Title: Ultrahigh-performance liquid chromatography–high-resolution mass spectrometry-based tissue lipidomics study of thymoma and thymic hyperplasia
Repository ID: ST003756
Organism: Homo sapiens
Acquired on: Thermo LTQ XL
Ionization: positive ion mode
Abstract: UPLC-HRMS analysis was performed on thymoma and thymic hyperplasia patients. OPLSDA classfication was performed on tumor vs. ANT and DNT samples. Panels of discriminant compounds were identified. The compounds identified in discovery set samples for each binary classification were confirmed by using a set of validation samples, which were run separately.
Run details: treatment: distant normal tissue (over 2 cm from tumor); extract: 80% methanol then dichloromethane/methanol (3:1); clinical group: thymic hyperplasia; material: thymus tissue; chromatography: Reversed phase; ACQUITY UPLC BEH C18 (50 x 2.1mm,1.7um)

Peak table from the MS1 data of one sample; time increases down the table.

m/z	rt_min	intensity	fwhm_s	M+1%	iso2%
900.549	7.68	1.4e4	12	40	-
168.122	7.68	9.3e3	5	-	-
196.399	7.68	8.7e3	16	-	-
785.613	7.70	4.0e4	18	28	32
784.869	7.70	6.7e3	10	-	-
904.641	7.70	6.3e3	9	-	-
784.352	7.70	6.0e3	14	100	-
762.527	7.71	7.1e4	19	-	-
719.595	7.71	4.0e4	12	-	-
784.657	7.71	3.0e4	15	47	17
784.504	7.71	2.4e4	10	61	-
784.674	7.71	1.8e4	13	46	25
785.659	7.71	1.5e4	14	-	-
784.457	7.71	1.2e4	16	51	-
785.506	7.71	1.0e4	14	-	-
784.763	7.71	9.9e3	10	-	-
785.473	7.71	6.5e3	8	-	-
784.514	7.73	3.2e4	11	68	13
784.666	7.73	2.8e4	13	51	-
749.614	7.73	2.2e4	11	37	-
196.881	7.73	1.6e4	10	-	-
784.698	7.73	1.3e4	14	51	35
785.726	7.73	8.3e3	9	-	-
764.532	7.73	7.8e3	9	-	-
785.495	7.73	6.6e3	15	-	-
832.578	7.73	6.1e3	13	-	-
100.075	7.74	8.3e3	8	-	-
778.536	7.74	8.0e3	12	45	-
784.795	7.74	7.5e3	15	-	-
785.693	7.74	6.7e3	13	68	-
784.786	7.76	8.8e3	12	50	-
198.764	7.76	8.4e3	19	-	-
784.389	7.76	8.3e3	11	174	-
784.627	7.78	3.7e4	8	-	-
763.530	7.78	2.7e4	19	-	-
693.560	7.79	1.8e4	14	21	-
784.504	7.79	1.8e4	7	-	-
682.538	7.81	9.9e3	13	-	-
575.474	7.81	7.8e3	12	-	-
811.629	7.82	7.6e3	18	-	-
692.557	7.84	4.7e4	12	-	-
710.569	7.84	8.7e3	13	65	-
810.517	7.84	6.3e3	14	-	-
810.677	7.84	6.0e3	13	46	-
774.599	7.86	6.4e4	12	50	12
822.596	7.87	4.5e4	14	48	11
908.662	7.87	8.7e3	9	48	-
611.203	7.89	8.3e3	7	-	-
384.346	7.90	2.2e4	80	-	-
196.882	7.90	1.5e4	17	-	-
882.593	7.90	1.1e4	13	-	-
743.603	7.90	1.1e4	16	43	-
610.137	7.90	7.0e3	16	-	-
610.146	7.90	6.8e3	9	-	-
610.230	7.90	6.8e3	12	-	-
638.213	7.95	8.2e4	10	36	16
750.541	7.95	6.2e4	14	41	11
615.176	7.95	1.6e4	11	16	-
611.156	7.95	1.2e4	10	-	-
137.045	7.95	7.6e3	27	-	-
801.615	7.95	7.4e3	16	-	-
786.609	7.95	6.8e3	4	-	-
143.154	7.95	6.1e3	33	-	-
198.761	7.97	7.9e3	22	-	-
265.007	7.97	6.9e3	15	-	-
886.628	7.98	3.9e4	14	56	15
768.623	8.00	2.0e4	16	51	-
611.209	8.00	1.1e4	11	-	-
612.206	8.00	8.3e3	9	-	-
768.647	8.00	6.7e3	14	-	-
768.565	8.02	2.5e4	16	46	20
196.880	8.02	1.1e4	9	-	-
800.612	8.02	1.1e4	16	-	-
768.656	8.02	7.7e3	13	-	-
776.556	8.03	7.2e3	13	46	-
702.585	8.07	3.0e4	10	-	-
762.607	8.07	2.3e4	11	36	11
522.595	8.07	7.4e3	50	-	-
104.070	8.08	1.5e4	82	-	-
747.643	8.08	9.9e3	11	61	-
768.633	8.08	9.1e3	16	-	-
116.143	8.10	2.7e4	42	-	-
792.571	8.10	2.0e4	12	40	74
302.305	8.10	8.0e3	57	-	-
502.290	8.12	1.9e4	13	-	-
116.106	8.13	1.2e4	39	-	-
875.529	8.13	8.3e3	18	41	-
136.061	8.13	6.9e3	8	-	-
167.012	8.15	6.7e3	14	-	-
116.070	8.18	1.8e4	60	-	-
660.637	8.18	1.3e4	48	-	-
392.286	8.18	9.9e3	82	-	-
833.598	8.18	9.4e3	16	-	-
794.559	8.18	7.8e3	20	-	-
810.519	8.20	7.3e3	18	45	-
814.558	8.22	1.1e4	30	-	-
134.986	8.22	7.5e3	4	-	-
788.521	8.22	6.1e3	15	-	-
522.522	8.23	2.1e4	12	33	-
100.111	8.23	1.2e4	31	-	-
516.423	8.23	7.3e3	16	-	-
799.601	8.25	2.8e4	17	23	-
810.531	8.25	7.9e3	20	-	-
810.571	8.27	1.6e4	15	47	-
810.629	8.27	1.5e4	15	54	-
724.525	8.27	1.2e4	22	-	-
834.571	8.27	1.2e4	12	39	-
834.632	8.27	1.2e4	12	56	-
810.561	8.27	1.1e4	14	39	-
834.560	8.27	9.1e3	13	52	-
567.580	8.27	7.4e3	11	35	-
810.541	8.27	6.0e3	15	42	-
792.552	8.28	5.1e4	13	45	-
860.612	8.28	1.8e4	12	59	-
139.122	8.28	1.3e4	52	-	-
184.169	8.28	8.0e3	54	-	-
798.598	8.30	7.0e4	16	-	-
594.579	8.30	1.4e4	12	41	-
820.618	8.32	5.4e4	24	46	12
837.600	8.32	1.1e4	14	-	-
238.094	8.32	7.0e3	111	-	-
311.330	8.38	3.9e4	11	16	-
604.579	8.38	2.3e4	11	37	9
269.283	8.38	1.9e4	12	25	-
110.059	8.38	1.0e4	37	-	-
141.113	8.38	6.7e3	14	-	-
711.518	8.40	2.3e4	13	-	-
214.089	8.40	9.9e3	59	-	-
744.551	8.40	9.3e3	16	42	-
663.452	8.42	8.0e4	11	39	7
736.542	8.42	7.5e4	13	43	11
744.567	8.42	1.3e4	16	43	-
530.345	8.42	1.2e4	53	27	-
764.571	8.42	9.6e3	15	60	38
780.550	8.42	8.8e3	15	-	-
934.634	8.42	8.0e3	12	34	-
714.586	8.42	6.9e3	11	40	-
863.631	8.43	1.5e4	21	-	-
709.540	8.43	6.6e3	15	-	-
582.507	8.47	2.7e4	13	39	-
708.490	8.47	1.2e4	10	-	-
708.480	8.47	1.1e4	16	44	-
196.879	8.47	1.1e4	5	-	-
708.547	8.47	9.3e3	14	49	-
610.538	8.48	4.3e4	12	31	-
747.614	8.48	3.0e4	13	25	9
686.570	8.48	2.8e4	13	40	11
862.628	8.48	2.3e4	24	-	-
791.668	8.48	1.2e4	12	40	-
730.536	8.48	7.8e3	15	-	-
100.735	8.48	6.8e3	10	-	-
732.552	8.50	2.5e4	13	44	-
267.982	8.50	7.9e3	19	-	-
658.538	8.52	2.5e4	13	38	9
174.160	8.53	6.6e4	55	-	-
116.143	8.53	2.5e4	35	-	-
330.336	8.53	1.7e4	57	-	-
184.180	8.53	6.7e3	36	-	-
429.404	8.55	5.2e4	52	23	-
125.107	8.55	1.6e4	14	-	-
104.106	8.55	1.5e4	13	-	-
744.619	8.55	1.2e4	16	-	-
195.122	8.55	9.3e3	46	-	-
114.091	8.55	8.7e3	20	-	-
186.043	8.55	7.4e3	88	-	-
113.107	8.57	6.9e4	63	3	-
171.149	8.57	3.3e4	63	-	-
196.883	8.57	8.4e3	7	-	-
311.013	8.58	6.0e4	79	-	-
145.169	8.58	4.6e4	53	-	-
115.122	8.58	3.9e4	54	-	-
436.340	8.58	3.6e4	48	22	-
111.091	8.58	3.6e4	54	-	-
719.604	8.58	3.2e4	12	38	9
250.955	8.58	2.7e4	51	-	-
274.274	8.58	2.4e4	53	-	-
117.138	8.58	1.7e4	49	-	-
712.585	8.58	1.2e4	10	35	-
126.054	8.58	7.6e3	7	-	-
103.111	8.60	2.2e4	85	-	-
358.367	8.60	1.5e4	57	-	-
130.158	8.60	1.3e4	24	-	-
324.216	8.60	1.0e4	14	-	-
684.554	8.60	9.3e3	8	44	-
636.554	8.62	5.4e4	7	36	8
794.566	8.62	1.3e4	12	-	-
608.523	8.63	5.0e4	10	37	-
184.073	8.63	6.3e3	52	-	-
838.556	8.67	6.9e4	15	48	-
1076.028	8.67	1.1e4	9	72	-
146.165	8.67	9.9e3	65	-	-
752.556	8.68	8.2e4	8	42	12
726.543	8.68	4.6e4	11	39	-
520.507	8.68	4.3e4	10	22	5
840.576	8.68	6.3e3	8	-	-
752.555	8.70	8.1e4	13	43	12
850.534	8.72	2.2e4	13	-	-
521.509	8.72	1.1e4	16	-	-
734.364	8.72	8.5e3	5	-	-
770.051	8.72	6.3e3	7	-	-
734.431	8.73	2.5e4	15	46	-
744.605	8.73	1.4e4	6	-	-
735.059	8.73	7.8e3	5	-	-
762.613	8.73	6.3e3	4	-	-
734.473	8.75	3.4e4	16	55	-
734.406	8.75	2.1e4	12	50	-
196.876	8.75	2.0e4	5	-	-
273.493	8.75	1.5e4	5	-	-
734.326	8.75	1.3e4	8	116	-
735.228	8.75	7.3e3	8	-	-
734.163	8.75	7.2e3	8	-	-
734.650	8.76	5.3e4	14	47	18
734.721	8.76	2.5e4	13	-	-
735.500	8.76	2.4e4	16	46	-
737.593	8.76	2.0e4	6	-	-
851.537	8.76	1.4e4	11	26	-
734.808	8.76	1.4e4	10	-	-
796.618	8.76	1.4e4	8	-	-
198.767	8.76	1.0e4	5	-	-
760.414	8.76	8.8e3	6	-	-
734.230	8.76	8.8e3	8	-	-
735.291	8.76	7.5e3	5	-	-
734.265	8.76	7.5e3	11	-	-
782.601	8.76	7.3e3	11	-	-
735.320	8.76	6.8e3	9	-	-
734.509	8.78	8.1e4	12	49	14
734.630	8.78	7.8e4	15	39	13
734.522	8.78	6.4e4	13	45	19
734.695	8.78	3.5e4	12	35	-
734.706	8.78	3.1e4	11	37	-
734.754	8.78	2.9e4	9	42	-
734.423	8.78	2.3e4	8	81	-
734.377	8.78	1.9e4	9	122	-
735.436	8.78	1.8e4	12	-	-
734.770	8.78	1.6e4	7	-	-
734.338	8.78	1.5e4	5	88	-
183.770	8.78	1.4e4	10	-	-
735.380	8.78	1.3e4	10	92	-
734.931	8.78	1.1e4	12	-	-
735.373	8.78	9.9e3	7	117	-
163.239	8.78	9.9e3	8	-	-
734.884	8.78	9.4e3	10	90	-
745.557	8.78	9.2e3	8	97	-
735.343	8.78	8.5e3	5	152	-
1149.339	8.78	7.9e3	5	-	-
1136.328	8.78	7.2e3	7	97	-
734.131	8.78	6.4e3	6	-	-
756.548	8.79	4.6e4	12	37	-
735.475	8.79	1.7e4	11	-	-
734.855	8.79	1.6e4	9	49	-
734.357	8.79	1.4e4	14	139	-
735.457	8.79	1.2e4	6	-	-
772.521	8.79	1.1e4	10	-	-
735.237	8.79	9.1e3	6	96	-
734.213	8.79	8.6e3	7	-	-
736.853	8.79	7.4e3	8	92	-
735.160	8.79	7.4e3	5	-	-
733.568	8.79	6.8e3	7	-	-
183.645	8.81	3.9e4	15	16	-
183.895	8.81	1.7e4	14	-	-
795.027	8.81	1.6e4	11	-	-
734.995	8.81	1.5e4	11	140	-
198.756	8.81	1.4e4	5	-	-
163.128	8.81	1.2e4	7	-	-
734.920	8.81	1.2e4	6	112	-
734.967	8.81	1.0e4	8	79	-
735.174	8.81	9.0e3	13	144	-
731.650	8.81	8.8e3	4	-	-
795.562	8.81	8.4e3	5	-	-
729.160	8.81	5.9e3	8	-	-
761.549	8.82	5.7e4	5	-	-
735.617	8.82	2.9e4	15	34	-
734.875	8.82	1.8e4	12	-	-
734.341	8.82	1.5e4	6	90	-
734.276	8.82	1.3e4	7	128	-
734.253	8.82	1.3e4	9	-	-
734.284	8.82	1.2e4	14	144	-
735.024	8.82	1.1e4	9	72	-
186.982	8.82	1.0e4	11	-	-
735.079	8.82	7.0e3	7	200	-
798.597	8.84	7.1e4	14	46	14
734.484	8.84	4.4e4	12	46	24
734.667	8.84	3.6e4	12	-	-
738.578	8.84	3.2e4	14	23	-
734.690	8.84	3.0e4	14	42	-
734.446	8.84	2.5e4	16	68	-
198.758	8.84	2.2e4	14	-	-
734.392	8.84	2.1e4	10	88	-
734.815	8.84	1.7e4	11	53	-
734.831	8.84	1.4e4	16	-	-
734.319	8.84	1.1e4	9	-	-
734.179	8.84	9.9e3	10	-	-
736.887	8.84	9.9e3	15	-	-
735.006	8.84	8.2e3	13	-	-
1149.837	8.84	7.6e3	9	102	-
629.516	8.84	7.2e3	11	-	-
824.611	8.84	6.5e3	6	-	-
182.904	8.84	5.9e3	7	-	-
734.736	8.85	3.0e4	13	-	-
760.416	8.85	3.0e4	16	-	-
166.130	8.85	1.8e4	9	-	-
760.380	8.85	1.8e4	7	73	-
734.300	8.85	1.3e4	6	70	-
734.984	8.85	1.2e4	8	-	-
735.118	8.85	7.5e3	9	-	-
728.824	8.85	7.1e3	10	-	-
734.526	8.87	5.5e4	8	-	-
734.496	8.87	4.4e4	16	-	-
734.454	8.87	2.7e4	14	-	-
166.019	8.87	2.0e4	11	-	-
760.296	8.87	1.5e4	18	-	-
1162.844	8.87	1.1e4	6	-	-
772.075	8.87	1.1e4	18	-	-
196.880	8.88	4.2e4	9	-	-
186.854	8.88	2.3e4	13	-	-
198.761	8.88	2.3e4	12	-	-
730.539	8.88	1.5e4	10	63	-
762.541	8.88	1.4e4	8	-	-
817.566	8.88	1.1e4	15	81	-
761.344	8.88	9.7e3	13	-	-
241.410	8.88	9.7e3	13	-	-
761.018	8.88	8.7e3	22	118	-
731.640	8.90	1.9e4	18	51	-
761.236	8.90	1.3e4	5	118	-
186.976	8.90	1.1e4	14	-	-
190.743	8.90	8.1e3	8	-	-
190.649	8.90	7.3e3	12	-	-
760.703	8.91	4.3e4	14	47	-
760.461	8.91	3.9e4	18	52	-
761.679	8.91	2.6e4	17	-	-
876.549	8.91	1.7e4	30	60	-
760.947	8.91	1.5e4	12	134	-
761.368	8.91	1.5e4	15	136	-
169.020	8.91	1.3e4	12	-	-
776.538	8.91	1.3e4	8	-	-
760.965	8.91	1.3e4	21	-	-
760.993	8.91	1.2e4	9	-	-
760.240	8.91	1.1e4	16	-	-
629.501	8.91	1.0e4	8	-	-
759.067	8.91	1.0e4	10	-	-
760.188	8.91	1.0e4	12	-	-
765.594	8.91	9.8e3	14	-	-
760.196	8.91	9.3e3	20	-	-
145.170	8.91	9.0e3	12	-	-
761.633	8.93	8.2e4	12	20	-
429.171	8.93	1.8e4	12	-	-
168.909	8.93	1.7e4	6	-	-
760.286	8.93	1.7e4	11	-	-
760.936	8.93	1.7e4	12	122	-
764.608	8.93	1.4e4	3	-	-
761.153	8.93	1.0e4	20	-	-
315.310	8.93	8.9e3	10	-	-
190.148	8.94	5.3e4	22	-	-
782.564	8.94	4.4e4	24	-	-
734.642	8.94	2.4e4	5	-	-
761.732	8.94	1.7e4	12	-	-
760.304	8.94	1.6e4	16	143	-
760.313	8.94	1.5e4	15	62	-
795.043	8.94	1.5e4	10	-	-
618.005	8.94	1.3e4	12	-	-
760.248	8.94	1.2e4	12	-	-
761.817	8.94	1.2e4	14	-	-
761.893	8.94	1.1e4	8	-	-
196.959	8.94	9.8e3	20	-	-
766.713	8.94	7.9e3	22	-	-
198.754	8.94	7.9e3	17	-	-
755.172	8.94	6.6e3	13	-	-
281.326	8.94	5.9e3	9	-	-
283.741	8.96	3.9e4	25	-	-
760.381	8.96	2.7e4	10	119	-
190.274	8.96	1.9e4	14	-	-
760.339	8.96	1.9e4	16	94	-
761.380	8.96	1.5e4	6	96	-
760.919	8.96	1.4e4	12	72	-
761.246	8.96	1.4e4	10	105	-
759.583	8.96	1.3e4	15	-	-
760.872	8.96	1.3e4	19	79	-
760.983	8.96	1.3e4	14	104	-
762.949	8.96	8.8e3	15	-	-
771.574	8.96	8.5e3	9	-	-
198.748	8.96	6.7e3	11	-	-
760.532	8.97	8.2e4	19	49	22
760.501	8.97	6.3e4	18	71	25
196.878	8.97	4.4e4	19	-	-
760.714	8.97	4.0e4	12	36	25
198.763	8.97	2.7e4	9	-	-
760.889	8.97	2.3e4	14	64	-
190.399	8.97	2.2e4	23	-	-
760.326	8.97	2.1e4	12	114	-
761.418	8.97	1.9e4	10	74	-
760.898	8.97	1.9e4	12	78	-
761.007	8.97	1.2e4	15	-	-
798.539	8.97	1.2e4	12	-	-
524.426	8.97	6.7e3	19	-	-
760.672	8.99	6.3e4	15	58	22
810.672	8.99	5.5e4	4	-	-
761.457	8.99	2.1e4	16	-	-
811.515	8.99	1.8e4	16	-	-
760.878	8.99	1.6e4	11	66	-
760.956	8.99	1.6e4	16	116	-
